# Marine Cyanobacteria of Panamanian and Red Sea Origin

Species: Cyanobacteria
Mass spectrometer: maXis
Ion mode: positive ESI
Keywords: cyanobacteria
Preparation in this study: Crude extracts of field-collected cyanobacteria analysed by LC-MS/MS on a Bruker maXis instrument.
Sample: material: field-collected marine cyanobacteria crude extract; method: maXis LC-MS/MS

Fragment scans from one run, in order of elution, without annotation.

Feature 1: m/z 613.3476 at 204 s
strong (>30%): 613.3425
medium (5-30%): 337.1718 275.9588 283.9884 353.1089

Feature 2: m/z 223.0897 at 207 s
strong (>30%): 223.0868
medium (5-30%): 205.0763 180.0800
weak (<5%): 165.0922 201.0418 196.0744 186.0675 161.1324 122.0334 189.1320

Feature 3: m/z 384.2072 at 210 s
strong (>30%): 205.1326
medium (5-30%): 384.2052 156.1364 183.1494 295.1969 292.1432 178.1253 278.0573 381.6697 186.1164

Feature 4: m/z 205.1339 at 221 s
strong (>30%): 205.1314 178.1206
medium (5-30%): 138.0649
weak (<5%): 140.0490 160.0359 179.1230 144.0788 196.1272 148.0764 131.0153

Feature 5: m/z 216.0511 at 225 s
strong (>30%): 199.0454 216.0475
medium (5-30%): 201.0401 200.0478 167.0731 198.0388 168.0744 166.0636 202.0413 202.1035

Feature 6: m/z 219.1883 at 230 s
strong (>30%): 219.1855 105.0699
medium (5-30%): 103.0545 204.0814 115.1195 149.1078 106.0736
weak (<5%): 95.0755 203.1410 183.0897

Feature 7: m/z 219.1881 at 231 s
strong (>30%): 219.1856
medium (5-30%): 105.0701
weak (<5%): 103.0546 177.0717 125.0417 199.1006 216.1068 149.0577 106.0712

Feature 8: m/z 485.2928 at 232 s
strong (>30%): 412.2824 281.1262 413.2692 483.2428 466.3173 470.2840 235.1274 485.2956 301.1719 467.1770

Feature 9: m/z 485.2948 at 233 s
strong (>30%): 412.2848 470.2823 430.2972 466.3170 199.1491 449.2990 483.2799 337.2473 448.3009 413.2707

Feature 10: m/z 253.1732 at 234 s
strong (>30%): 105.0700
medium (5-30%): 251.1226 159.1161 219.1400 213.0968 203.1106 179.1026 184.0756 238.1461 157.0801

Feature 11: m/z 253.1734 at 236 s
strong (>30%): 105.0703
medium (5-30%): 106.0728 103.0548 210.1228
weak (<5%): 149.1125 91.0561 188.0771 165.0048 121.0355 145.8624

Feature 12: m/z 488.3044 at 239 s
strong (>30%): 229.0509 413.2661 470.2827 337.2510 209.1356 486.2451 397.6720 476.7905 253.1519 192.1055

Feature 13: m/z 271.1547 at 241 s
strong (>30%): 269.1069 269.1368 206.1152 262.1427 253.1371 254.2047 121.0992 244.1317 145.0735 233.0868

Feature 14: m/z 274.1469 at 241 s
strong (>30%): 262.1430 253.1393 271.1507 244.1338 105.0679 46.0719 150.0989 117.0692 139.0343 197.1106

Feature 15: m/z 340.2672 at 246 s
strong (>30%): 340.2627
medium (5-30%): 219.1735 162.1311 164.1122 209.0723 105.0701 131.0887 163.1239 253.1392 326.1322

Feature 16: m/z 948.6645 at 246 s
strong (>30%): 488.2995
medium (5-30%): 412.2845 430.2948 489.3004 466.3138 931.6188 413.2874 504.2631 483.3400 338.2589

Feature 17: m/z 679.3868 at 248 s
strong (>30%): 679.3806
medium (5-30%): 635.3578 661.3660 504.2635 636.3622 317.1161 365.1597 637.3669 677.4194
weak (<5%): 412.2840

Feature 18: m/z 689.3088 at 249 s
strong (>30%): 488.2916 489.3178 389.1949 523.2383 363.1331 655.6964 340.1305 448.2970 522.2358 381.2143

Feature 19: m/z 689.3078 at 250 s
strong (>30%): 689.2997
weak (<5%): 504.2570 455.1999 337.1823 371.1875 648.8394 407.6689 234.1538 267.1396 522.2822

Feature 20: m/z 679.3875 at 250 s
strong (>30%): 679.3803
medium (5-30%): 635.3555 651.3856 522.2822 437.1990 433.2091 335.1863 488.2979 662.3615 116.0621

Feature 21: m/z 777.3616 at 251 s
strong (>30%): 777.3516
medium (5-30%): 488.2961 489.2982 466.3149 197.0797 467.3203 412.2872 406.2336 355.2203 424.6675

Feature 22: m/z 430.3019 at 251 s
strong (>30%): 412.2858 430.2962 337.2532
medium (5-30%): 413.2899 338.2595 319.2423 227.1440 159.1156 157.1002 143.0940

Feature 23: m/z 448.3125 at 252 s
strong (>30%): 412.2852 430.2920
medium (5-30%): 413.2882 337.2523 209.1296 185.1369 448.3088 171.1172 319.2366 431.2959

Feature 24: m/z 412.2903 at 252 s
strong (>30%): 337.2525 159.1180 213.1640 211.1461 195.1191 229.1580
medium (5-30%): 107.0800 106.0834 338.2589 161.1298

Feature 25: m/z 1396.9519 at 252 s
strong (>30%): 466.3172 430.2965 931.6257 448.3062 412.2861 467.3201 932.6272
medium (5-30%): 431.3002 933.6304 449.3082

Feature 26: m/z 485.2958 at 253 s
strong (>30%): 412.2844 413.2727 466.3170 430.2931 319.2379 337.2508 467.3234 448.3073 338.2572
medium (5-30%): 431.2943

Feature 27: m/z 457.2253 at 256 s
strong (>30%): 457.2185
medium (5-30%): 105.0710 195.0993 455.2931 323.1423 324.9297 435.1778 185.1242 324.1487 337.2268

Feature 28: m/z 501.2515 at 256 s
strong (>30%): 501.2446
medium (5-30%): 135.0806 215.0845 499.2632 261.1049 288.7497 459.2622 173.1398 266.0968 216.1534

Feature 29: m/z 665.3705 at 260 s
strong (>30%): 665.3630
medium (5-30%): 637.3611 621.3298 647.3571 348.1823 648.3498 468.2524 354.2164 423.1196 663.4120

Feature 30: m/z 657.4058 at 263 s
strong (>30%): 657.3982 187.1438 231.1108 344.1957 215.1409
medium (5-30%): 266.1502 120.0811 183.1129 199.1804 510.3291

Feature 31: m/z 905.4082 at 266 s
strong (>30%): 905.3990
medium (5-30%): 729.7150 541.3007 345.0907 258.1412 397.1765 680.3739
weak (<5%): 410.2311 903.5647 632.1519

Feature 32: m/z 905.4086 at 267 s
strong (>30%): 905.3977
weak (<5%): 320.0663 421.6855 435.6604 583.4913 155.0700 437.3141 147.1132 557.3436 689.3416

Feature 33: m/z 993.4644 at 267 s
strong (>30%): 993.4520
medium (5-30%): 679.3835 991.7026 680.3876
weak (<5%): 979.3096 465.7174 546.1567 749.7452 435.8302 348.1720

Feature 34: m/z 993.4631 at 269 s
strong (>30%): 993.4514
medium (5-30%): 679.3785 680.3788
weak (<5%): 681.3872 989.5180 682.3909 348.1695 991.5012 655.1568 340.1885

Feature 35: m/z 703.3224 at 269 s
strong (>30%): 703.3151
medium (5-30%): 348.6800 396.2101 406.2134 699.4119 211.1278 425.2087 362.2492 623.8814 351.1778

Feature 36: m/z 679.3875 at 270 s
strong (>30%): 679.3791
medium (5-30%): 635.3506 661.3682 636.3526
weak (<5%): 348.1754 662.3701 651.3817 348.6772 652.3869 607.3555

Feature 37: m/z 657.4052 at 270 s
strong (>30%): 657.3961 231.1123
medium (5-30%): 510.3273 344.1965 639.3836 187.1454 183.1124 266.1489 120.0811 199.1808

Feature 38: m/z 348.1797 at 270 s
strong (>30%): 348.1756
medium (5-30%): 326.1625 339.1676 339.6719 326.6626
weak (<5%): 301.1259 317.1543 257.1352 269.1094 346.2070

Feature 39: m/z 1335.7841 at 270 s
strong (>30%): 679.3783 680.3807
medium (5-30%): 681.3801 1335.7679

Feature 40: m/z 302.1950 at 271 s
strong (>30%): 302.1908
medium (5-30%): 232.1136 233.1127 240.2358 99.0468 225.0947 221.0521 287.2023 249.1646 287.1231

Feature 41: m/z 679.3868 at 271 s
strong (>30%): 679.3781
medium (5-30%): 635.3507 661.3669 636.3520
weak (<5%): 651.3851 348.1762 662.3649 607.3527 256.0967 413.2607

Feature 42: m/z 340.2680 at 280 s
strong (>30%): 219.1747
medium (5-30%): 220.1781 203.1432 105.0696 122.0956
weak (<5%): 194.9912 338.2339

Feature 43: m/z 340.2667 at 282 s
strong (>30%): 219.1735
medium (5-30%): 203.1420 220.1771 147.1143 121.1015 338.1573 105.0707
weak (<5%): 253.1076 204.1476 194.1230

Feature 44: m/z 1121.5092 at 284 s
strong (>30%): 1121.4969
weak (<5%): 1119.5482

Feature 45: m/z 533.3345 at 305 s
strong (>30%): 533.3286
medium (5-30%): 531.3329 455.5073 265.1184
weak (<5%): 240.0703 531.2248 428.0184 530.3299 332.1674 375.1956

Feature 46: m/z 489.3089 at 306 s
strong (>30%): 489.3052
medium (5-30%): 487.3217 486.2610 364.0724
weak (<5%): 404.2831 293.6918 403.2256 466.3913 484.6791 445.2956

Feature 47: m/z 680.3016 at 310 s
strong (>30%): 680.2921
medium (5-30%): 155.0704 677.7905 677.4465 678.4468 677.2765 173.0809 357.2164
weak (<5%): 678.2898 621.3707

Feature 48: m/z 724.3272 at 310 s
strong (>30%): 724.3199
medium (5-30%): 721.8372 487.9025 437.1891 433.2243 337.1496 387.6664 680.5092 675.7445 713.3372

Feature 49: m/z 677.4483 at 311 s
strong (>30%): 677.4487 217.1115 466.1980 444.1863 552.2339 150.0770 306.1802 129.0950 214.0887 513.6736

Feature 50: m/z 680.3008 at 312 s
strong (>30%): 680.2936
medium (5-30%): 173.0796
weak (<5%): 678.4431 155.0718 337.2046 437.1911 433.2008 217.1062 357.2051 93.0734

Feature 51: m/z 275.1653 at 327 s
strong (>30%): 133.1003 116.9185 95.0911 168.9266 180.1416 150.1427 257.1915 105.0701 129.0746 183.0737

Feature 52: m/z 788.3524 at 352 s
strong (>30%): 788.3441
medium (5-30%): 155.0698 217.1051 395.2110 173.0835 786.3381 755.4735
weak (<5%): 344.1383 552.7247 415.2329

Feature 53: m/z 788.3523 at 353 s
strong (>30%): 788.3446
medium (5-30%): 785.8240 173.0833 716.8947 433.2058 786.8137 427.2002 211.0585 155.0749 786.3700

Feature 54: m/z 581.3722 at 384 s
strong (>30%): 581.3676
medium (5-30%): 579.4237 183.0982 566.3632 170.0922 185.1654 493.0740
weak (<5%): 401.2150 578.4186 214.1195

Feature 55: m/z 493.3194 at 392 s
strong (>30%): 200.1060 105.0700 491.3676 491.4258 419.1706 426.1928

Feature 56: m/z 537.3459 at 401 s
strong (>30%): 537.3414
medium (5-30%): 425.2173 350.1864
weak (<5%): 523.2953 184.1082 277.1188 271.1457 159.1187 220.1157 230.1143

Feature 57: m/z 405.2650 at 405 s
strong (>30%): 405.2608
medium (5-30%): 403.2433 252.1051 379.2185 340.2585 194.9964 302.0348 385.2198 105.0859 296.1536

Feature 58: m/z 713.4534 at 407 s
strong (>30%): 713.4445
weak (<5%): 301.1512 371.1604 238.0805 711.8015 195.1440 303.1839 437.6502 588.2076 710.5037

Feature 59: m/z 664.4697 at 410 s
strong (>30%): 664.4619 647.4293 233.1902 661.4481 133.0850
medium (5-30%): 648.4321 277.2148 598.1568 343.2273 546.1883

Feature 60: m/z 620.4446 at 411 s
strong (>30%): 620.4384
medium (5-30%): 603.4056 233.1839 277.2173 604.4095 234.1962 133.0868 618.3006 390.2543 529.3138
